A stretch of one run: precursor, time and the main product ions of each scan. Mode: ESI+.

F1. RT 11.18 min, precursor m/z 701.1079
strong (>30%): 682.5823 683.5839
medium (5-30%): 646.3751 664.6115 665.5163 681.6376 684.6012
weak (<5%): 282.2093 596.1781 640.3035 647.6114 665.7375 666.5439 685.4670

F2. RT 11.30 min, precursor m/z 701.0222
strong (>30%): 682.6456 683.5887
medium (5-30%): 503.1069 664.5103 665.5613 684.5839
weak (<5%): 282.1591 459.0137 504.1194 647.5677 666.2321 681.2927 681.6780 683.9855

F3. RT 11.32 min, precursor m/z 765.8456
strong (>30%): 569.1746 570.0920
medium (5-30%): 307.7405 323.9282 339.3747 372.3658 380.9904 392.9281 413.2101 421.3653 428.8826 438.1780 463.0538 480.9281 508.2944 510.2238 511.3180 522.3032 568.5221 586.3657 587.5585 589.4288 633.3657 664.1749 672.1156 687.3346 688.2729 722.3660 722.5584 723.3038 723.4953 729.3657 733.4790 749.1021 749.3909 764.0841

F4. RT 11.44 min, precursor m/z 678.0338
strong (>30%): 283.1141 329.0307 394.9336 462.7086 463.2254 466.1797 481.0220 547.3657 575.8975 580.1857 597.1356 598.1649 662.2410
medium (5-30%): 201.1469 202.8353 228.9901 353.8650 390.9285 394.0624 395.9318 399.0536 422.0215 449.9346 462.0228 479.9278 505.1778 506.1481 579.0841 579.3703 581.0238 617.3037 634.3973 640.7394 658.4894 660.0218 660.4314

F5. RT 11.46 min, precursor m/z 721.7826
strong (>30%): 277.0221 285.9910 314.0846 323.1468 327.9905 344.1052 363.9911 381.0221 392.9942 409.0218 438.8992 440.8064 457.8978 467.7724 491.0531 499.3342 579.5533 581.3948 606.2092 668.4277 672.3986 673.3839 690.4779 702.1375 702.3703 702.6517 704.2642 705.4186
medium (5-30%): 315.9902 367.2094 474.2092 660.3968 672.6883 676.6164 687.1472 688.1784

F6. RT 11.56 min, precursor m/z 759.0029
strong (>30%): 684.3653 727.3759 730.2530 743.1165
medium (5-30%): 328.1013 371.9280 413.9001 495.8969 496.1382 517.2036 575.3031 597.1655 611.2158 654.1475 655.2317 656.3478 657.3657 675.3908 677.1119 678.1765 685.2954 686.3486 688.4282 695.3350 700.2410 710.4280 712.4277 722.2408 728.0842 730.4607 730.6194 731.6407 739.5066 743.4263 744.4280 757.3047

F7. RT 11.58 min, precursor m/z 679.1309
strong (>30%): 598.2019 677.4269
medium (5-30%): 461.0769 462.0593 597.0778 597.3306 599.1576
weak (<5%): 296.9282 328.9104 335.0576 399.0914 400.3348 446.1484 453.1057 460.8550 462.8428 463.7736 580.1396 597.7835 603.2729 610.2881 644.4905 647.3168

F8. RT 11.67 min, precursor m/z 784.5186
strong (>30%): 353.0597 354.0690 451.1366 452.1588 710.3462 736.3167 752.2590
medium (5-30%): 355.1713 410.9659 425.1697 452.9398 453.1186 504.1898 575.3967 599.4357 635.2835 641.0070 678.3104 690.3221 691.2998 692.3136 700.3444 708.1980 709.2442 723.5213 730.7729 734.3201 735.3007 737.3322 738.2599 739.3735 753.2016 764.2693 765.3027 766.4042 767.3744

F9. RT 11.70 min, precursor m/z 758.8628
strong (>30%): 684.2993 685.3328
medium (5-30%): 313.1035 399.9291 420.0494 471.0304 521.1241 653.1085 663.3051 674.5876 686.3214 711.3764 712.2090 713.3228 720.5214 727.3658 728.2993 729.1060 730.3459 738.5800 739.4768 740.4643 741.3759 743.4172
weak (<5%): 415.8949 427.0671 561.7104 618.2095 653.7106 656.1041 664.3015 668.3068 676.9295 701.8666 706.9598 742.4397

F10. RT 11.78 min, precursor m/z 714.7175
strong (>30%): 640.3017 696.4285 697.3307
medium (5-30%): 310.0804 313.0400 314.0229 366.0494 402.9001 433.0692 434.0626 511.1781 543.1956 596.2186 622.4578 623.1729 624.2114 639.3442 641.3326 695.3749 698.1812 698.2939 699.5004 705.5224
weak (<5%): 340.7129 376.9594 406.0219 425.9280 440.8785 491.1861 523.2406 564.1481 580.0220 622.1302 647.1155 668.3947 691.1785

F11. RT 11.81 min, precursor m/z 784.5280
strong (>30%): 372.2101 394.0392 409.8841 411.9605 413.1328 451.0099 452.1078 488.9905 502.1232 520.1091 563.0980 564.0685 602.2578 613.4385 621.2615 622.1182 622.3824 645.4952 668.0555 683.4281 700.2117 700.3792 703.2700 711.3570 723.7493 737.2639 746.3665 754.2670 755.4148 756.3217 756.6542 764.5256 765.5199 767.2623 769.1473 782.5643

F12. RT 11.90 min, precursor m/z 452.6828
strong (>30%): 312.1998
medium (5-30%): 172.1078 313.2704
weak (<5%): 310.2714

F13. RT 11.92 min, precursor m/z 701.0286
strong (>30%): 682.5885 683.6091
medium (5-30%): 664.5527 665.5859 684.5795
weak (<5%): 646.4652 647.5510 664.7183 683.0504

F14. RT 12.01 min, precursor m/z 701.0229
strong (>30%): 682.6295 683.5999
medium (5-30%): 646.5505 664.6097 665.6211 684.6247
weak (<5%): 282.1517 647.5601 666.6061 683.2438

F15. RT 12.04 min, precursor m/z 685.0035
strong (>30%): 666.6156 667.5876
medium (5-30%): 648.6380 668.5751
weak (<5%): 373.6840 649.6210

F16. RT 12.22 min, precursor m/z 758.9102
strong (>30%): 283.1917 319.0851 327.2612 328.0843 332.8969 338.9464 341.9588 401.0291 409.0846 410.0236 444.9912 457.0650 464.0522 467.2404 469.0534 502.1779 504.2091 563.9661 575.3973 584.7418 585.2382 599.2720 619.3040 663.4905 667.3353 668.4593 674.7410 676.2360 684.2447 685.2724 710.9598 712.1781 730.4327 740.0848 740.5452 741.5534

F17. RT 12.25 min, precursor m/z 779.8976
strong (>30%): 698.1131 721.4424
medium (5-30%): 323.9282 370.1163 393.1780 393.9280 443.9907 450.2720 455.3972 461.1466 487.0257 493.0237 494.9744 509.1473 513.9283 542.4904 559.1155 597.4246 609.3345 621.2098 622.2723 634.4287 637.3610 638.2167 682.2721 696.2439 697.0892 697.2856 698.4669 699.5223 717.4277 722.1718 744.4733 760.3301 762.3677 763.3665

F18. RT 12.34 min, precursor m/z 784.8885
strong (>30%): 530.2153 604.2916 605.4951 655.2771 701.3648 702.3925 722.4880 725.5762 748.4553 766.4869 767.4703
medium (5-30%): 358.0844 393.1388 447.1799 487.0529 491.1347 496.0090 502.0841 508.1060 513.0842 527.4587 528.2422 552.2717 572.2092 586.1508 586.4009 587.3776 633.0541 703.1992 742.5041 743.0242 747.4419 754.3657 765.0482 766.0997 768.3801

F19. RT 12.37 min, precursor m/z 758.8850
strong (>30%): 314.9509 331.8678 479.2003 508.1153 526.0887 591.3344 597.3928 671.3674 675.3577 677.0683 714.0814 740.4556 741.1212 741.3849
medium (5-30%): 335.1158 362.8756 366.9295 405.1174 420.4927 435.8344 444.1469 445.9906 489.0229 501.2717 502.8972 588.2027 598.3344 641.2406 667.3663 689.9918 698.0845 703.2402 711.8510 713.4680 731.1785 740.6845

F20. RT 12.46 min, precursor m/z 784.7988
strong (>30%): 277.9593 300.2407 373.0217 441.9609 466.1313 501.2367 502.1980 503.1472 527.3392 529.1666 549.3660 573.1160 599.5092 604.2211 611.4229 623.2835 626.0581 626.3713 651.3974 685.0093 686.2545 698.4235 701.0513 701.3723 701.8054 702.3640 704.2138 704.5296 716.8047 720.1490 722.4990 722.9930 747.2117 747.4462 765.6552 767.1747

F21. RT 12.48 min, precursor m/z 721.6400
strong (>30%): 397.1090 666.5399 702.5494 703.4677 719.6068
medium (5-30%): 234.0530 304.1469 335.9154 355.0139 367.9593 377.1332 381.0349 385.1952 398.0979 413.8419 417.1471 437.0532 444.3031 467.1490 491.2122 533.2682 546.4922 579.4652 593.2034 606.3548 639.1793 640.0224 645.4914 652.3034 663.3334 673.2745 675.5143 676.5848 688.2548 704.4532 704.7222

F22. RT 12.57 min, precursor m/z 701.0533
strong (>30%): 682.6066 683.6125
medium (5-30%): 664.5555 665.5503 684.5314
weak (<5%): 282.1472 646.5931 683.0782

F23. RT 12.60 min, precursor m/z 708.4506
strong (>30%): 398.0454 653.3201 663.4299 664.3238 693.2770 694.3254 706.5002
medium (5-30%): 267.0218 281.0529 365.0822 395.9955 422.7762 437.1753 450.0716 452.9282 468.0827 479.1782 503.0529 509.2600 527.2407 571.0844 589.3030 627.9296 639.5499 640.0357 644.3032 648.2935 651.4278 652.5252 654.1605 660.3427 663.1185 675.6467 689.2657 690.3004 691.4237

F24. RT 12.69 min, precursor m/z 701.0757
strong (>30%): 682.6059 683.6417
medium (5-30%): 664.5955 684.5895
weak (<5%): 282.1740 300.1797 646.5912 647.4752 648.5307 665.5818 666.6277

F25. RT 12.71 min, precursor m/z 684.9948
strong (>30%): 666.6125 667.6163
medium (5-30%): 648.5891 668.6418
weak (<5%): 264.2589 282.2739 374.0191 384.1756 539.2340 630.6972 632.5770 649.6108

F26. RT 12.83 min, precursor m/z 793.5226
strong (>30%): 381.1000 382.0764 621.3885 710.3393 711.2938
medium (5-30%): 367.0843 368.1156 383.1637 421.0855 433.0548 452.6782 465.1821 511.1253 519.3358 615.3042 623.4160 636.2717 691.5240 693.4686 697.6213 709.3770 711.0627 712.3190 731.3658 741.0541 744.2407 747.3549 748.4577 758.5023 772.5845 773.4545 774.4860 774.8704 775.3082 783.0577 791.5455

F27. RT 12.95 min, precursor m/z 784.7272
strong (>30%): 319.0112 392.0089 498.0118 527.6157 529.2537 533.1522 536.2410 541.2551 573.0538 582.3032 600.4283 603.9207 607.9971 702.3066 712.3320 739.1294 764.9934 766.5823
medium (5-30%): 295.0217 355.1780 369.1154 439.0217 466.2416 598.7091 603.3660 622.4601 624.2838 668.3348 682.2743 683.4026 694.3033 703.0865 726.6457 736.8964 748.5215 755.3036

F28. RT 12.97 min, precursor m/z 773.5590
strong (>30%): 489.1778 515.2944 517.2800 573.3203 591.2058 631.3058 681.3457 682.3762 685.2954 706.5471 754.4933 757.2307 757.6055 771.4163
medium (5-30%): 381.1466 393.2097 416.8646 456.9912 472.2092 477.1784 493.1502 495.2462 547.1156 574.2639 601.5848 602.1882 603.1780 620.0545 677.4001 690.3026 699.4030 700.2987 706.8803 707.3978 752.1777 756.6505

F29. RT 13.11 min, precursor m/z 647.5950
strong (>30%): 328.9237 385.0763 441.0528 442.0902 591.3240
medium (5-30%): 206.9282 255.1812 272.9736 290.8995 291.9625 329.9669 346.9716 347.9040 366.9302 370.9282 386.0670 387.1893 410.2964 416.9911 422.8969 466.1156 479.1109 489.1191 535.0525 536.2002 564.1804 565.2689 566.2693 566.8350 590.3363 591.8683 592.2618 593.2773 601.2458 603.3035 613.1797

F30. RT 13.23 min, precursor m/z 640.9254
strong (>30%): 283.1717 467.1030
medium (5-30%): 284.1779 346.9903 388.0112 419.1466 423.0529 478.2095 491.2580 504.1155 511.3976 522.2405 530.2092 575.2408 594.2731 597.4626 607.1475 608.5537 621.4501 622.6158 623.5840
weak (<5%): 308.8961 314.9905 325.3156 425.2402 556.6193 560.2090 597.2716 609.3661 624.5541

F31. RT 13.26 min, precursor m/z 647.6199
strong (>30%): 328.8882 441.0384 591.2665
medium (5-30%): 188.9906 234.8335 235.0389 290.9917 306.9595 346.7126 367.9110 384.9977 386.0530 391.0218 423.8664 442.0049 442.1757 490.0679 565.3979 566.1163 592.3195 612.5640 628.3973 629.4594 630.3682 645.4280
weak (<5%): 289.0528 366.8657 401.9585 408.9903 418.9710 475.3337 525.1776 567.1030 574.3035 593.2712 613.3666

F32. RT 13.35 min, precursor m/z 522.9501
strong (>30%): 270.1691 298.2884
medium (5-30%): 266.0529 271.1555 299.1719 311.2715
weak (<5%): 239.0829 267.9902 272.0214 272.2126

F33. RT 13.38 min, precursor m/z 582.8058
strong (>30%): 298.2184 311.1481
medium (5-30%): 299.3492 312.1895 463.9868 469.8969 526.3346 564.2720
weak (<5%): 254.7404 283.0214 317.2711 326.9910 339.1148 343.0529 366.1470 395.9538 399.1781 451.0844 466.0218 498.2094 539.2100 545.0529 547.2405 553.2725 563.0847

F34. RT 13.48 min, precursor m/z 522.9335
strong (>30%): 270.0920 271.1083 298.0874 299.2324
medium (5-30%): 242.1768 270.2607
weak (<5%): 240.1048 505.0421

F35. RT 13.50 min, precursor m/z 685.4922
strong (>30%): 666.5876 667.5821
medium (5-30%): 282.2007 648.6011 649.5467 650.5715 668.6041
weak (<5%): 602.5278 631.5054 632.5126 667.2377 667.8784 669.4971 683.4227

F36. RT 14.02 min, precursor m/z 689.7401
strong (>30%): 321.0860 393.0532 446.0219 515.1467 517.1824 550.6155 565.1467 587.1465 620.2719 622.4567 623.3138 623.5270 645.6182 653.5017 670.5887 673.5364
medium (5-30%): 293.1470 301.7910 327.9906 396.0219 418.9918 462.1790 468.7890 489.3028 501.3030 507.1165 516.1466 523.1467 562.1781 630.3015 643.4276 644.5838 645.4256 670.3360 671.4904 672.4205

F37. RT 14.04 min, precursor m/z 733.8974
strong (>30%): 554.4044 555.4301 716.3741
medium (5-30%): 226.9906 263.1474 271.8022 280.0428 283.1145 309.0740 336.0528 339.8345 340.1019 358.9279 360.0226 375.3022 381.1783 423.0847 449.0234 455.4280 463.1797 480.1781 514.9163 537.4913 547.1157 548.9680 565.2408 618.2405 628.1467 630.2419 648.9914 698.3969 702.3341 715.2772 716.5933 717.2402 732.2411

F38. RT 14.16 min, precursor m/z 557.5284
strong (>30%): 271.1155 371.0219 442.7253 541.2411
medium (5-30%): 176.9595 296.0795 299.1146 311.0179 478.0866 500.4225 539.1152

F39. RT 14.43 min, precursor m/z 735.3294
strong (>30%): 385.1758 501.1852 502.1946 519.1827 653.2541 654.2833
medium (5-30%): 250.9597 255.1781 281.9906 340.9594 369.0843 386.0074 395.0218 500.9149 503.3029 516.3022 518.1907 519.4265 520.2451 521.1805 533.2039 567.3045 593.3658 636.0928 652.7117 654.7637 655.2810 655.6544 715.5530 731.5159 732.5484 733.3857
weak (<5%): 383.0219 520.7803 534.0082 541.2094

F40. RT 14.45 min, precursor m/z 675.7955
strong (>30%): 388.9525 419.0404 420.0842 437.0842 517.2201 518.2407 520.4287 593.1469 603.2365 604.5217 639.3034 657.4418
medium (5-30%): 201.0199 251.2395 299.0200 312.9590 344.0840 370.3341 389.8315 409.8963 420.3145 470.3036 516.1765 519.0537 523.1782 541.1154 541.3077 542.2094 542.4668 592.1244 610.1787 630.2119 634.3027 641.1462
weak (<5%): 600.3546 607.5496

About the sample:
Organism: Fungi
MS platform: amaZon X
Preparation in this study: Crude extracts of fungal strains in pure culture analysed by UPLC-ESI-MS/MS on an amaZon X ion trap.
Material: crude extract of pure fungal culture
Method: UPLC-ESI-MS/MS, amaZon X
Setting: root endosphere isolate
Dataset: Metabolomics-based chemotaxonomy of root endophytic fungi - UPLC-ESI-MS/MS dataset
